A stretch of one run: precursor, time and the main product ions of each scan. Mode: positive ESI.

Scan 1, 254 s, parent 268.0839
168.0606, 3
184.0928, 66
185.0972, 12
212.0907, 65
213.0931, 12
268.0835, 100

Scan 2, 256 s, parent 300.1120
184.0928, 8
212.0902, 17
268.0840, 100
269.0883, 13
286.0967, 7

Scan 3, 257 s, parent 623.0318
289.9311, 7
331.9450, 12
351.9506, 8
393.9643, 21
413.9708, 14
415.9665, 13
455.9828, 21
457.9798, 6
475.9913, 22
477.9859, 36
540.0046, 99
541.0079, 11
558.0159, 33
623.0319, 100

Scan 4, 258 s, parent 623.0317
289.9312, 7
331.9450, 15
351.9522, 8
393.9634, 24
413.9717, 12
415.9665, 13
455.9830, 18
457.9806, 6
475.9899, 22
477.9853, 36
540.0042, 96
541.0065, 10
558.0150, 30
623.0317, 100

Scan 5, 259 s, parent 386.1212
106.0374, 6
108.0164, 7
155.9883, 14
157.0254, 10
215.0762, 13
229.0930, 100
230.1002, 46
231.1077, 55
232.1119, 7
293.0561, 6
305.1161, 6
311.0698, 5
320.1439, 7
386.1211, 54

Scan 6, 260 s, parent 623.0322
289.9309, 7
331.9431, 10
351.9532, 7
393.9628, 20
413.9722, 13
415.9655, 14
455.9828, 19
457.9797, 5
475.9902, 20
477.9855, 38
540.0046, 92
541.0085, 9
558.0156, 30
623.0322, 100

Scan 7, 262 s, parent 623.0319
289.9330, 8
331.9435, 13
351.9524, 10
393.9642, 21
413.9705, 15
415.9664, 12
455.9824, 19
457.9781, 6
475.9892, 23
477.9864, 36
540.0037, 98
541.0065, 8
558.0151, 31
623.0314, 100

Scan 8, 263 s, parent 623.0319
289.9316, 8
331.9455, 10
351.9530, 8
393.9638, 23
413.9720, 13
415.9664, 14
455.9831, 18
457.9793, 6
475.9898, 19
477.9866, 34
540.0040, 94
541.0074, 10
558.0155, 31
623.0316, 100

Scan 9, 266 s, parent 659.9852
268.0813, 26
269.0922, 5
314.1265, 13
336.1120, 65
337.1091, 5
342.1124, 19
352.0868, 100
390.0905, 8
489.6804, 8
490.1841, 6

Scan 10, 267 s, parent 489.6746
268.0836, 9
314.0761, 10
319.0870, 8
328.0921, 28
333.1034, 36
342.1083, 100
343.1110, 11
489.6743, 17

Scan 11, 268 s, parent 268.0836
184.0930, 74
185.0964, 10
212.0902, 58
213.0936, 8
268.0838, 100

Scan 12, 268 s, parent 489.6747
268.0839, 9
314.0761, 11
319.0870, 8
328.0924, 29
333.1035, 37
334.1048, 4
342.1087, 100
343.1116, 11
489.6745, 17

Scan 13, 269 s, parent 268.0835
184.0928, 77
185.0963, 10
212.0902, 60
213.0934, 8
268.0839, 100

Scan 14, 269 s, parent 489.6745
268.0840, 9
314.0762, 10
319.0875, 8
328.0924, 29
333.1035, 36
334.1050, 4
342.1086, 100
343.1111, 11
489.6748, 17

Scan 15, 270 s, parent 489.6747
268.0838, 9
314.0761, 12
319.0872, 6
328.0923, 31
333.1035, 31
342.1085, 100
343.1112, 11
489.6747, 13

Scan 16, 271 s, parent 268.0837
184.0930, 81
185.0964, 11
212.0902, 63
213.0937, 7
268.0839, 100

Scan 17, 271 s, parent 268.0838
184.0929, 86
185.0960, 12
212.0902, 62
213.0929, 9
268.0839, 100

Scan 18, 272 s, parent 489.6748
268.0838, 9
314.0757, 14
319.0862, 6
328.0931, 28
333.1032, 23
342.1085, 100
343.1109, 12
489.6742, 11

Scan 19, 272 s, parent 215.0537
84.9658, 37
162.0713, 100
176.9617, 14
184.0932, 98
188.0867, 20
190.0327, 16
190.0687, 76
190.1062, 15
212.0907, 83
213.0905, 17

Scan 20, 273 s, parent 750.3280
336.1118, 100
337.1147, 21
437.1883, 20
438.1922, 5

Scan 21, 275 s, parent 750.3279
336.1116, 100
337.1149, 19
437.1891, 24
438.1932, 6

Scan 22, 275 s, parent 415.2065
107.0580, 12
119.0599, 100
120.0630, 15
135.0564, 12

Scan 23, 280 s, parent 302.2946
70.0327, 3
88.0458, 3
102.0624, 3
106.0586, 13
240.2544, 4
258.2653, 5
268.0843, 4
284.2802, 17
302.2932, 100

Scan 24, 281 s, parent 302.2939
106.0567, 7
107.0614, 4
258.2668, 5
268.0876, 8
284.2787, 19
302.2953, 100

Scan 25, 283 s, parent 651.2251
336.1121, 65
337.0962, 100
338.0998, 22

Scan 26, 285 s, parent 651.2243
336.1107, 44
337.0963, 100
338.0983, 21

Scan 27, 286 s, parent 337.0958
308.0815, 100
309.0815, 22

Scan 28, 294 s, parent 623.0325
289.9327, 7
331.9448, 13
351.9505, 9
393.9633, 22
413.9706, 15
415.9661, 12
455.9838, 18
457.9777, 6
475.9905, 22
477.9860, 37
540.0040, 93
541.0084, 12
558.0153, 31
623.0322, 100

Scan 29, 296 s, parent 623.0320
289.9313, 5
331.9444, 14
351.9517, 8
393.9636, 20
413.9715, 14
415.9662, 15
455.9822, 19
457.9782, 5
475.9901, 24
477.9852, 35
540.0036, 100
541.0058, 12
558.0147, 33
623.0310, 100

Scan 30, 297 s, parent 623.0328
289.9307, 6
331.9435, 12
351.9519, 7
393.9635, 23
413.9724, 15
415.9668, 12
455.9824, 21
457.9782, 8
475.9897, 22
477.9855, 37
540.0040, 94
541.0094, 11
558.0159, 29
623.0319, 100

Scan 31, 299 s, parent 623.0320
289.9309, 6
331.9446, 11
351.9516, 8
393.9637, 22
413.9705, 14
415.9676, 14
455.9822, 19
457.9788, 7
475.9898, 21
477.9864, 37
540.0043, 100
541.0070, 10
558.0143, 29
623.0312, 100

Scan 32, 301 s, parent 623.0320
289.9322, 7
291.9280, 6
331.9452, 14
351.9515, 8
393.9640, 21
413.9706, 16
415.9668, 14
455.9830, 23
475.9910, 21
477.9856, 34
540.0034, 100
541.0058, 12
558.0142, 29
623.0317, 100

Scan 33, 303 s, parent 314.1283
184.0929, 4
212.0886, 11
225.0262, 5
256.2486, 4
268.0838, 100
269.0872, 22
270.0922, 6
286.0992, 7

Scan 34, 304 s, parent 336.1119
256.2509, 5
308.0813, 14
336.1115, 100

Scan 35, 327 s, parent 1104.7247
282.2664, 5
300.2794, 5
664.6283, 15
680.6353, 9
682.6358, 100
683.6433, 52
684.6381, 12

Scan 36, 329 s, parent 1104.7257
282.2665, 4
664.6279, 10
665.6263, 6
682.6367, 100
683.6382, 56
684.6475, 16

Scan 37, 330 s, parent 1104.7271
300.2780, 4
664.6309, 8
680.6227, 6
681.6181, 5
682.6360, 100
683.6398, 46
684.6470, 16

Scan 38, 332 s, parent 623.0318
289.9308, 7
331.9437, 11
351.9514, 9
393.9649, 21
413.9700, 14
415.9669, 10
455.9835, 20
457.9777, 6
475.9899, 20
477.9852, 34
540.0043, 94
541.0088, 10
558.0157, 29
623.0326, 100

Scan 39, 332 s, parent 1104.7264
300.2791, 5
664.6239, 7
665.6356, 4
680.6243, 6
682.6370, 100
683.6396, 33
684.6416, 11

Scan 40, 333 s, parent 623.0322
289.9326, 8
331.9443, 14
351.9507, 9
393.9647, 23
413.9717, 17
415.9663, 14
455.9839, 19
457.9819, 8
475.9901, 22
477.9853, 42
540.0045, 94
541.0089, 11
558.0154, 32
623.0327, 100

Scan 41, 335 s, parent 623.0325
331.9444, 11
351.9533, 6
353.9470, 5
393.9651, 21
413.9702, 14
415.9666, 12
455.9846, 17
457.9793, 5
475.9899, 19
477.9853, 35
540.0040, 92
541.0085, 9
558.0163, 27
623.0327, 100

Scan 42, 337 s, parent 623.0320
289.9308, 7
331.9437, 11
351.9513, 8
393.9643, 19
413.9702, 15
415.9665, 13
455.9832, 19
457.9759, 6
475.9918, 19
477.9862, 34
540.0035, 90
541.0068, 10
558.0146, 29
623.0322, 100

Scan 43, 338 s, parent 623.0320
269.9239, 6
289.9313, 7
331.9441, 13
351.9537, 8
393.9649, 21
413.9714, 15
415.9654, 12
455.9830, 18
475.9890, 21
477.9858, 37
540.0043, 100
541.0069, 11
558.0156, 33
623.0320, 100

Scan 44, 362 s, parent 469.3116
283.2614, 5
469.3087, 100

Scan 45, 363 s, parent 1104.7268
282.2675, 5
664.6235, 10
680.6545, 6
682.6354, 100
683.6378, 43
684.6397, 13

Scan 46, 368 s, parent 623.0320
289.9312, 7
331.9454, 8
351.9499, 8
393.9652, 17
395.9589, 6
413.9718, 14
415.9670, 12
455.9831, 16
475.9900, 18
477.9858, 29
540.0042, 87
541.0074, 11
558.0139, 28
623.0317, 100

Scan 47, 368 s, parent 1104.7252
300.2795, 5
664.6312, 10
680.6199, 6
682.6367, 100
683.6396, 60
684.6456, 11

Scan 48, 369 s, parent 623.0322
289.9317, 6
331.9446, 11
351.9521, 8
393.9630, 18
413.9708, 15
415.9659, 13
455.9841, 17
457.9789, 5
475.9906, 21
477.9845, 35
540.0048, 97
541.0060, 11
558.0157, 32
623.0311, 100

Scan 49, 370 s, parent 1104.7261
664.6231, 10
680.6245, 5
682.6368, 100
683.6389, 52
684.6354, 11

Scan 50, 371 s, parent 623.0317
289.9318, 8
331.9438, 11
351.9528, 9
393.9641, 23
413.9708, 13
415.9651, 14
455.9841, 20
457.9794, 5
475.9900, 20
477.9857, 37
540.0040, 94
541.0067, 9
558.0158, 30
623.0317, 100

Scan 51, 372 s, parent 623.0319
289.9325, 6
331.9442, 12
351.9515, 8
393.9632, 23
413.9718, 16
415.9673, 12
455.9821, 19
457.9799, 7
475.9898, 22
477.9847, 38
540.0042, 94
541.0074, 11
558.0151, 33
623.0312, 100

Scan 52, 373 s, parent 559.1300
224.0487, 5
225.0435, 5
285.0018, 3
286.9968, 4
299.0450, 3
301.0516, 3
302.0520, 3
357.0547, 5
358.0636, 3
373.0921, 3
559.1282, 100

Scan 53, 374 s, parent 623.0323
289.9317, 6
331.9449, 11
351.9511, 9
393.9640, 20
413.9716, 14
415.9673, 13
455.9829, 19
457.9782, 7
475.9902, 21
477.9858, 37
540.0042, 95
541.0046, 9
558.0157, 31
623.0317, 100

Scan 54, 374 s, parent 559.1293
223.0519, 3
225.0441, 6
227.0268, 3
283.2462, 5
286.9980, 3
299.0678, 3
301.0478, 5
302.0505, 3
336.1128, 4
355.0561, 3
356.0619, 5
357.0620, 7
559.1299, 100

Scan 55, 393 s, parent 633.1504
223.0487, 12
227.0428, 5
285.9972, 6
299.0488, 9
301.0484, 5
352.3811, 9
355.0624, 11
357.0592, 24
358.0648, 6
633.1502, 100

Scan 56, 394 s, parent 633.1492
223.0446, 5
225.0463, 3
284.9991, 5
286.9963, 3
299.0487, 6
300.0534, 3
301.0491, 6
352.3816, 3
355.0607, 4
356.0610, 7
357.0594, 12
358.0567, 4
361.0150, 4
633.1503, 100

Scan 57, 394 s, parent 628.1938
223.0473, 48
225.0298, 22
266.9887, 11
281.0379, 12
284.9965, 36
285.9993, 15
299.0506, 44
300.0516, 12
355.0609, 100
356.0629, 33
357.0601, 20
359.0189, 23
371.0926, 21
429.0836, 11

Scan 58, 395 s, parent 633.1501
223.0474, 5
224.0487, 4
227.0233, 4
284.9993, 7
285.9984, 5
286.9950, 6
299.0495, 9
300.0522, 4
301.0476, 7
355.0630, 9
356.0632, 10
357.0592, 14
358.0622, 5
633.1490, 100

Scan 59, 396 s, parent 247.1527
83.0316, 5
107.0315, 8
124.0615, 100
125.0674, 4
148.0644, 31
165.0930, 17
205.0597, 4

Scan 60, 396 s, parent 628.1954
223.0468, 47
224.0485, 9
225.0277, 15
281.0396, 18
284.9986, 33
299.0517, 43
300.0497, 11
301.0508, 9
303.0089, 8
355.0616, 100
356.0621, 31
357.0602, 21
359.0180, 17
371.0937, 14

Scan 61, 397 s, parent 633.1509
223.0444, 7
225.0327, 5
268.9860, 4
286.9942, 7
299.0553, 4
300.0508, 4
301.0525, 6
352.3869, 5
355.0615, 9
356.0664, 5
357.0617, 17
358.0588, 7
361.0197, 6
633.1509, 100

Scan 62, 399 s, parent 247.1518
83.0308, 6
107.0332, 20
124.0613, 100
148.0623, 29
165.0910, 13

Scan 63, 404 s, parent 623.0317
289.9311, 6
331.9453, 12
351.9520, 6
393.9637, 20
413.9710, 14
415.9657, 12
455.9823, 17
457.9791, 5
475.9893, 20
477.9861, 34
540.0043, 86
541.0071, 10
558.0147, 29
623.0317, 100

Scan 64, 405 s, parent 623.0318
289.9312, 6
331.9459, 13
351.9499, 8
393.9639, 23
413.9696, 13
415.9656, 13
455.9827, 20
457.9790, 7
475.9890, 21
477.9855, 37
540.0038, 95
541.0048, 10
558.0154, 30
623.0313, 100

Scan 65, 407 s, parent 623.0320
289.9316, 6
331.9449, 11
351.9532, 8
393.9651, 23
413.9707, 12
415.9662, 14
455.9823, 17
457.9806, 6
475.9898, 20
477.9854, 36
540.0029, 88
541.0054, 10
558.0151, 29
623.0316, 100

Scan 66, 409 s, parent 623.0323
289.9318, 5
331.9431, 9
351.9519, 5
393.9636, 21
413.9717, 11
415.9654, 11
455.9815, 14
457.9800, 5
475.9898, 17
477.9859, 33
540.0036, 85
541.0045, 10
558.0149, 28
623.0314, 100

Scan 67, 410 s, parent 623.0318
289.9322, 5
331.9446, 10
351.9508, 9
393.9633, 19
413.9702, 12
415.9661, 13
455.9845, 19
475.9908, 20
477.9859, 33
478.9844, 4
540.0043, 86
541.0075, 10
558.0166, 30
623.0317, 100

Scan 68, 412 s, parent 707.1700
223.0507, 5
225.0433, 4
299.0505, 8
301.0506, 4
355.0665, 9
356.0620, 4
357.0598, 9
358.0584, 6
359.0245, 6
360.0175, 4
361.0167, 7
373.0887, 5
705.5146, 4
707.1692, 100

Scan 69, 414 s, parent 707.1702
223.0481, 4
284.9970, 4
286.9949, 4
299.0503, 9
300.0543, 4
301.0497, 5
355.0628, 8
356.0647, 5
357.0606, 8
358.0626, 4
361.0171, 5
373.0901, 4
431.0789, 4
707.1697, 100

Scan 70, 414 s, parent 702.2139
149.0239, 16
223.0480, 43
281.0421, 18
284.9988, 20
299.0508, 48
300.0517, 18
341.0094, 16
355.0608, 100
356.0620, 31
357.0607, 16
359.0206, 54
360.0221, 16
371.0922, 23
429.0804, 31

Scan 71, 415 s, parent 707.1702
223.0476, 3
284.9984, 4
286.9964, 3
299.0508, 5
300.0515, 4
301.0471, 5
355.0632, 8
356.0604, 8
357.0586, 14
359.0186, 5
360.0187, 4
361.0155, 6
431.0787, 5
707.1698, 100

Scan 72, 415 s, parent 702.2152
223.0476, 35
225.0276, 17
284.9986, 32
285.9980, 11
299.0491, 47
300.0512, 11
341.0117, 11
355.0618, 100
356.0615, 28
357.0595, 20
359.0201, 42
360.0226, 19
371.0927, 25
429.0841, 15

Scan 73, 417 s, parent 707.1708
184.0535, 3
223.0487, 3
284.9985, 3
286.9955, 4
299.0509, 4
301.0457, 4
355.0627, 8
356.0605, 7
357.0602, 7
358.0547, 3
361.0166, 3
373.0885, 4
431.0805, 4
707.1692, 100

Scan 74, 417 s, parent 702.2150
223.0480, 34
224.0498, 16
225.0245, 19
281.0388, 13
284.9976, 37
299.0509, 43
355.0610, 100
356.0603, 40
357.0603, 30
359.0183, 46
360.0221, 14
371.0939, 29
372.0963, 12
429.0805, 21

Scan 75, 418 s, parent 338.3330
81.0396, 9
83.0537, 14
86.0296, 8
95.0597, 10
100.0473, 13
107.0581, 11
111.0911, 7
121.0744, 8
135.0936, 16
163.1257, 10
256.2504, 20
308.0805, 12
336.1110, 100
338.3304, 11

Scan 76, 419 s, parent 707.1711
184.0537, 12
185.0597, 8
223.0466, 6
285.9961, 11
286.9963, 7
299.0612, 6
355.0616, 7
356.0646, 8
357.0624, 9
361.0216, 6
437.1870, 13
495.2569, 6
663.4482, 6
707.1674, 100

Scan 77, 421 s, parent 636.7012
184.8703, 5
324.3520, 16
325.3612, 4
352.3855, 16
357.1680, 4
618.6975, 8
619.6956, 4
633.4501, 7
634.1490, 8
634.4739, 4
634.5484, 5
635.1511, 8
636.7054, 100

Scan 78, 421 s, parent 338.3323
83.0559, 9
95.0552, 8
97.0719, 8
109.0751, 5
121.0742, 7
135.0914, 7
149.1107, 5
256.2489, 13
336.1104, 100
338.3344, 4

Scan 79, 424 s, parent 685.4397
337.1631, 4
685.4373, 100

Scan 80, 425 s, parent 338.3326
69.0370, 6
83.0544, 7
95.0567, 6
97.0729, 6
107.0567, 5
109.0744, 6
111.0898, 4
256.2488, 7
308.0794, 8
336.1096, 100
338.3313, 11

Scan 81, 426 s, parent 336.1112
97.0371, 7
121.0742, 5
128.0791, 3
134.0700, 4
135.0918, 5
149.1124, 3
221.0989, 3
256.2535, 5
308.0768, 9
336.1116, 100

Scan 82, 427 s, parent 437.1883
172.9989, 33
184.8759, 6
200.9700, 5
267.1097, 8
437.1893, 100

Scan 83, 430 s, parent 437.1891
173.0009, 21
184.8685, 7
209.0593, 6
377.1537, 6
435.2134, 6
435.2626, 5
437.1871, 100

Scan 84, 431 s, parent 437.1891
173.0012, 32
181.0630, 6
265.0949, 5
419.2253, 5
435.2199, 9
437.1879, 100

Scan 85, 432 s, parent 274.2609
117.0425, 13
155.0649, 11
179.0659, 6
191.0707, 9
205.0810, 6
212.2190, 6
218.0912, 8
230.2350, 6
254.2310, 5
256.2517, 13
274.2599, 100

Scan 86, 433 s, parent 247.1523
83.0308, 5
107.0331, 10
124.0611, 100
125.0649, 6
148.0643, 19
165.0926, 14

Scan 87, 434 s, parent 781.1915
225.0305, 5
284.9961, 9
299.0501, 8
301.0498, 6
341.0087, 5
355.0610, 14
356.0629, 11
357.0591, 20
359.0216, 14
360.0252, 5
361.0182, 8
371.0933, 11
373.0912, 7
781.1897, 100

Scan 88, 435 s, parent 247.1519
107.0316, 6
124.0610, 100
125.0637, 7
148.0632, 27
165.0924, 12

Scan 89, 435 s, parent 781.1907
223.0474, 6
282.0384, 4
284.9958, 5
299.0518, 10
301.0475, 5
355.0629, 22
356.0610, 17
357.0606, 21
358.0621, 5
359.0195, 8
361.0172, 8
371.0926, 6
373.0882, 5
781.1891, 100

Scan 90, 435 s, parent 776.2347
223.0475, 32
281.0388, 15
284.9980, 22
299.0512, 48
300.0514, 14
355.0620, 100
356.0627, 37
357.0607, 26
359.0208, 37
360.0198, 13
371.0932, 34
372.0920, 16
373.0863, 12
429.0807, 19

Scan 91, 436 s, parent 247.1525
83.0280, 5
107.0320, 6
124.0616, 100
125.0633, 7
148.0643, 28
165.0921, 11

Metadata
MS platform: impact HD
Run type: blank
Dataset: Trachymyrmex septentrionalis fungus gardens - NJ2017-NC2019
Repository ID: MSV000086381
